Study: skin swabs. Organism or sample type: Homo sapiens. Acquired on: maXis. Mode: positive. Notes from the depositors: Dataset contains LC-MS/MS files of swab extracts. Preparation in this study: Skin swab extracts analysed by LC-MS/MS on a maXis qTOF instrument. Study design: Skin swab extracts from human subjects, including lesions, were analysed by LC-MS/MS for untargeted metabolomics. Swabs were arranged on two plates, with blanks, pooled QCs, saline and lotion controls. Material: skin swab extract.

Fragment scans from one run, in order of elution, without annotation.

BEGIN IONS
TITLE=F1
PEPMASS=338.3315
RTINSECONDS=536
111.1184 100
304.1780 95
282.2838 93
303.3112 84
281.0021 76
114.0913 75
184.9067 53
226.2120 48
321.3188 48
240.1009 45
END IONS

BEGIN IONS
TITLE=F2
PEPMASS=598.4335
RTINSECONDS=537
173.1525 100
115.1105 45
596.3996 37
231.1958 26
243.1750 23
543.3940 21
214.1577 20
301.2219 18
174.1552 17
101.0961 17
END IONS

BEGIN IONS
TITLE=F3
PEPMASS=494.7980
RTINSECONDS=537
173.8687 100
319.7991 97
475.4086 80
293.8073 79
329.1745 79
397.3223 79
139.1490 78
337.8199 69
395.8332 69
470.8708 68
END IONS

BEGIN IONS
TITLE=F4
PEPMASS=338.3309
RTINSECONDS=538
198.1882 100
256.8662 80
128.1080 76
196.1747 69
283.2882 62
111.0804 61
163.1503 61
228.1188 60
222.9782 51
190.9010 47
END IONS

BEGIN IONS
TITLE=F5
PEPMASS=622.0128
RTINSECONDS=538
622.0211 100
228.1177 40
348.2071 19
94.0658 17
80.9489 16
291.2215 16
99.1202 15
603.7422 14
85.0954 14
183.0939 14
END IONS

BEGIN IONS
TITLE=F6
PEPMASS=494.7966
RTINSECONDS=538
270.3118 100
274.7997 84
489.8150 76
318.7888 64
297.2418 61
447.7665 57
450.9974 51
350.0124 49
199.0289 46
457.3337 44
END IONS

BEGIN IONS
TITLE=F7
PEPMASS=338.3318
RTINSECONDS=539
290.8988 100
273.8735 95
107.0885 68
80.9470 66
321.3277 61
304.3070 57
158.9608 51
111.0810 50
303.3000 50
END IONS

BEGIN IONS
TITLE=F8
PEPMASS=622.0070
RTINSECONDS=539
228.1216 100
116.1173 83
115.1156 77
477.9860 62
619.4346 59
618.9343 51
175.1352 47
394.0013 44
103.0729 43
235.1515 43
END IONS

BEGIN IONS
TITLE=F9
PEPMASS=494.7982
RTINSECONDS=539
489.8041 100
273.7930 81
215.7921 52
229.7999 47
123.0795 45
408.7854 42
381.7903 41
289.8056 39
318.8039 35
487.8135 35
END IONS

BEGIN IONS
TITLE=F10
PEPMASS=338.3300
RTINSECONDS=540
321.3174 100
108.0888 74
261.2557 57
280.2887 57
296.0828 50
82.9440 45
146.0554 43
268.2635 43
320.1366 40
241.2348 36
END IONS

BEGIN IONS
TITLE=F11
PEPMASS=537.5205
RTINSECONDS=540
282.2813 100
489.8112 30
281.2941 28
299.3040 25
283.2856 24
409.7867 15
408.7953 12
228.1190 12
273.7877 9
318.7947 8
END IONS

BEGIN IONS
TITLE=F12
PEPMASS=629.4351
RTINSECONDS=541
117.0881 100
173.1550 78
429.2861 63
289.2361 61
543.3910 59
116.1205 50
101.0967 46
291.2201 41
174.1577 38
175.1318 37
END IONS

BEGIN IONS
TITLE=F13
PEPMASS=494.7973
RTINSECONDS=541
318.7893 100
213.1850 77
98.9857 72
489.7999 70
424.7653 69
308.1915 67
492.3869 59
426.7869 58
402.0241 56
271.7960 55
END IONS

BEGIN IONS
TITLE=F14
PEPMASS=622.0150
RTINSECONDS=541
117.0883 100
228.1240 89
175.1381 74
619.4251 69
233.1796 56
300.7825 56
99.1178 52
232.1972 48
115.1097 47
173.1496 46
END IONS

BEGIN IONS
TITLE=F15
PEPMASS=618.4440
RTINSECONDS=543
117.0906 100
175.1322 68
173.1549 61
115.1114 47
233.1747 17
231.1964 12
349.2616 11
407.3032 11
618.4357 10
465.3505 10
END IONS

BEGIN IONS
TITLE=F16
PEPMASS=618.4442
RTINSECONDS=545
115.1113 100
117.0907 85
175.1325 72
173.1528 60
233.1762 46
291.2138 17
234.1771 16
116.1147 14
350.2639 12
349.2640 12
END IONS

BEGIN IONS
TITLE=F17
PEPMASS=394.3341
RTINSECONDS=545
228.1189 100
321.1903 42
328.9927 32
248.9019 31
377.1772 10
275.0861 9
END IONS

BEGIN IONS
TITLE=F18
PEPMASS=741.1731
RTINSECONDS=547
299.0589 100
503.1067 92
504.1076 48
429.0828 46
355.0694 43
281.0513 41
415.0362 28
341.0196 26
430.0932 25
505.1055 22
END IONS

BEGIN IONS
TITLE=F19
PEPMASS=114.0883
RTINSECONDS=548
83.0623 100
END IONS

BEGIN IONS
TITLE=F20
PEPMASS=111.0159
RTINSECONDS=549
110.0681 100
111.0690 28
111.0532 19
111.1022 15
END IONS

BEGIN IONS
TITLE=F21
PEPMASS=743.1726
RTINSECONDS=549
299.0674 100
355.0760 61
740.7968 42
285.0033 40
429.0900 38
236.1177 35
188.9070 30
503.1003 29
298.0908 28
356.0664 28
END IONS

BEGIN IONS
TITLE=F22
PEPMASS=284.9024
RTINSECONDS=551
228.1219 100
202.8720 24
226.1136 17
235.8974 13
269.0929 12
190.1180 12
217.9017 11
263.9016 11
161.9700 11
230.8717 10
END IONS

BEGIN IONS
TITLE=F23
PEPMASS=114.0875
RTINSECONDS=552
114.0922 100
114.0239 21
114.5114 5
END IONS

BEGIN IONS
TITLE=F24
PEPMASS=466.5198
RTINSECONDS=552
228.1220 100
298.3425 100
229.1217 98
419.8943 87
405.3050 84
190.9017 78
226.1068 77
302.0316 76
279.0932 68
157.9363 65
END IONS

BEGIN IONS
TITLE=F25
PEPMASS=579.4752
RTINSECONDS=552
344.9965 100
453.8071 90
300.9977 89
133.0868 86
376.2465 81
357.0799 78
242.1043 73
577.3365 65
577.6576 65
529.3462 64
END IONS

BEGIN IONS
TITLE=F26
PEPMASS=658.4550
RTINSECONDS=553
173.1551 100
115.1101 77
117.0894 48
243.1788 39
231.1944 37
543.3868 27
214.1495 24
233.1798 22
272.1955 22
347.2881 21
END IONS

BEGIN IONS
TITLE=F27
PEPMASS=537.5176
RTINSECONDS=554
282.2797 100
299.3008 20
453.7819 18
381.8017 16
364.7901 16
318.7943 15
431.9599 14
489.8068 13
311.0981 11
246.8080 10
END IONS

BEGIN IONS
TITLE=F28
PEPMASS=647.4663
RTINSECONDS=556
117.0905 100
115.1121 97
173.1533 93
233.1754 85
175.1340 63
101.0960 26
231.1982 21
291.2221 18
349.2542 16
174.1521 13
END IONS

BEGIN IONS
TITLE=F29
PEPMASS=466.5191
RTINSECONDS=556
228.1272 100
463.3567 76
265.1092 62
345.2051 57
404.0686 55
298.0853 53
234.8926 51
190.8999 50
314.3011 42
399.1912 41
END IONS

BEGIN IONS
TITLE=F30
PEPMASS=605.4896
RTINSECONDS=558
603.4504 100
228.1237 74
98.9852 60
111.0910 54
288.8709 54
603.8252 54
323.9682 53
296.2881 50
214.0917 50
270.7762 49
END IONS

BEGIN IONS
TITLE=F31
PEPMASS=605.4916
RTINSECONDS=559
603.9478 100
183.9951 67
550.6224 52
189.0271 52
220.1709 51
98.9854 48
393.1036 48
603.5493 46
602.4745 45
327.0977 40
END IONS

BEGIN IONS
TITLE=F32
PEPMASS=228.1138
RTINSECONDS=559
145.9532 100
205.9524 76
END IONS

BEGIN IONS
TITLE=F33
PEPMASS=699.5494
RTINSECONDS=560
669.4634 100
635.4457 48
669.9662 44
534.3810 44
313.1247 43
653.8882 42
568.8494 42
669.6608 39
197.0023 36
697.8078 35
END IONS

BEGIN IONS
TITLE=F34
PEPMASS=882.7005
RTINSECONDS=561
145.1227 100
289.2381 64
505.4090 42
433.3518 38
865.6857 32
290.2386 25
577.4703 24
866.7029 17
384.0276 12
174.1677 9
END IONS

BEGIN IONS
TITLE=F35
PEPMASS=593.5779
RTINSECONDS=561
310.3103 100
309.3203 33
327.3475 24
311.3130 17
252.2709 15
292.2961 14
590.7289 14
254.7985 13
184.8843 13
299.0670 13
END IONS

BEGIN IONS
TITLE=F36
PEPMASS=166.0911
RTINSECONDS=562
137.9692 100
124.0870 94
125.0689 72
END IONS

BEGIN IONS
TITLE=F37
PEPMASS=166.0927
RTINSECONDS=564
124.0868 100
138.0516 17
END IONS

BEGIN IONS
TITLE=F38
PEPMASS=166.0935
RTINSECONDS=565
120.0800 100
126.0743 72
124.0893 60
148.9115 45
END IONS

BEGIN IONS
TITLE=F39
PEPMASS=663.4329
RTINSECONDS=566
495.2654 100
439.1985 54
383.1365 51
551.3269 51
607.3843 46
608.3922 40
496.2647 27
429.0901 19
440.2070 19
661.5814 19
END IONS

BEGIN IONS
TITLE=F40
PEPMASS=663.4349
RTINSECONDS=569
495.2645 100
551.3276 68
383.1397 49
439.2001 46
607.3855 33
496.2643 26
440.2032 23
608.3947 23
327.0800 23
552.3256 20
END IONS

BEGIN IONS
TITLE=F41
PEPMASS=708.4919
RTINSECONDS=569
663.4529 100
551.3271 87
439.2042 82
383.1385 70
495.2654 51
607.3879 49
608.3911 44
552.3355 39
440.2056 32
327.0763 29
END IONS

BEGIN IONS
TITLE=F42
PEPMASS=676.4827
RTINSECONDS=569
173.1527 100
117.0907 70
115.1115 61
175.1325 49
233.1731 29
291.2167 23
232.1956 15
231.1917 14
349.2500 11
101.0959 10
END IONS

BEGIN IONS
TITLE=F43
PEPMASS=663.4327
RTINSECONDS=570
495.2649 100
551.3207 67
383.1392 55
439.2014 46
607.3948 29
496.2670 29
661.5677 28
552.3323 23
543.8901 17
309.2834 15
END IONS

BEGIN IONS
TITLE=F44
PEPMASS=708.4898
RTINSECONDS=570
495.2706 100
439.2002 90
607.3896 62
173.1531 60
663.4589 58
496.2668 37
81.0306 31
232.1932 29
706.8188 24
691.6691 23
END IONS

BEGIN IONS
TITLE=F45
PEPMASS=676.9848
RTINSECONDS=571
115.1113 100
175.1341 78
173.1527 71
117.0919 38
233.1753 23
349.2576 14
289.1973 13
673.7907 11
174.1379 11
232.2012 11
END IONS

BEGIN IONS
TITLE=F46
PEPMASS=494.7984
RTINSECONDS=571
228.1201 100
98.9818 100
408.7937 67
471.7990 61
489.8032 53
319.7968 51
206.1410 47
376.2355 44
246.8021 43
363.7984 41
END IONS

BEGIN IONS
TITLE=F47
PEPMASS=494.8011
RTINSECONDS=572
290.7930 100
426.8086 91
489.8136 78
471.7854 75
190.8696 61
406.7932 58
363.7958 53
252.0112 50
478.4401 49
206.0471 47
END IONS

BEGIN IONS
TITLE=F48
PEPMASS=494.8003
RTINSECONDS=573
489.8059 100
318.7916 79
246.8107 73
289.7914 63
325.8101 55
325.0976 50
288.8018 48
492.4225 48
253.9282 47
206.0143 46
END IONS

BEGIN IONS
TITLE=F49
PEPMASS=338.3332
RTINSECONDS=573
298.0347 100
124.1245 86
80.9486 83
151.1577 83
262.0569 77
321.3138 64
297.1168 60
275.0425 25
280.3052 11
END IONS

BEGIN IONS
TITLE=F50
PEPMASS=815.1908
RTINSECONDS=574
355.0743 100
356.0669 41
299.0741 30
373.0952 24
429.0897 24
300.0594 23
693.4830 21
281.0409 20
442.0139 19
561.8352 19
END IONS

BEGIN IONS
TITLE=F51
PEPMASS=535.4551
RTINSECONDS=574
489.8051 100
363.7914 82
282.2758 72
426.8029 47
512.8146 45
281.2968 39
487.8222 34
379.7961 34
381.8062 31
228.1203 31
END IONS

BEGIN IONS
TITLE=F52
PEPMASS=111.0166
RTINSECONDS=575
111.0191 100
78.9972 93
END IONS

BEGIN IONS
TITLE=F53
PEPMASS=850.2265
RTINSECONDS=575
355.0680 100
371.1075 82
372.1013 61
285.0099 46
357.0626 43
175.1335 38
282.0593 37
249.9000 33
268.0025 33
300.0605 32
END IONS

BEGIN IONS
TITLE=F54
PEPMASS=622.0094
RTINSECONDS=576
228.1169 100
111.1175 49
580.9943 41
620.0173 40
600.8206 39
602.5887 37
619.5452 35
619.9044 33
445.2822 29
604.5844 28
END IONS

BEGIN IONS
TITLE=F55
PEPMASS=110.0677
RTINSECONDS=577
110.0696 100
83.0653 30
88.0037 22
102.9519 14
END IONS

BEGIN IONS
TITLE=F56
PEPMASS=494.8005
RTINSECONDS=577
471.8050 100
262.8576 84
489.8048 73
172.8603 66
245.8020 64
360.8236 59
218.8768 57
259.7927 56
319.7942 53
318.7884 52
END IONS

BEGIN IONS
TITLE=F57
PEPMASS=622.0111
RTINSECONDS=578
228.1325 100
156.9857 79
246.9217 77
258.2083 63
619.5533 53
382.8021 51
434.7145 48
375.1021 47
302.7010 46
271.9040 46
END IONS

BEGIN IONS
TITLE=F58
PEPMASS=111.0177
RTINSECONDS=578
82.0559 100
91.0091 84
98.0040 80
111.0201 69
99.9852 42
100.0590 15
END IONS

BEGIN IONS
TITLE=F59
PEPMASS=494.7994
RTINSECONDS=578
274.7994 100
489.8139 99
318.7867 72
472.7807 68
98.9828 67
382.7985 60
336.8051 59
207.1373 57
265.1845 54
379.8062 54
END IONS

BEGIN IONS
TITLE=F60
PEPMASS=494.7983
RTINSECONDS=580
489.8047 100
471.8074 66
397.7959 65
174.0735 61
301.8943 61
192.9807 60
190.8710 58
226.8085 57
290.7943 49
288.0794 48
END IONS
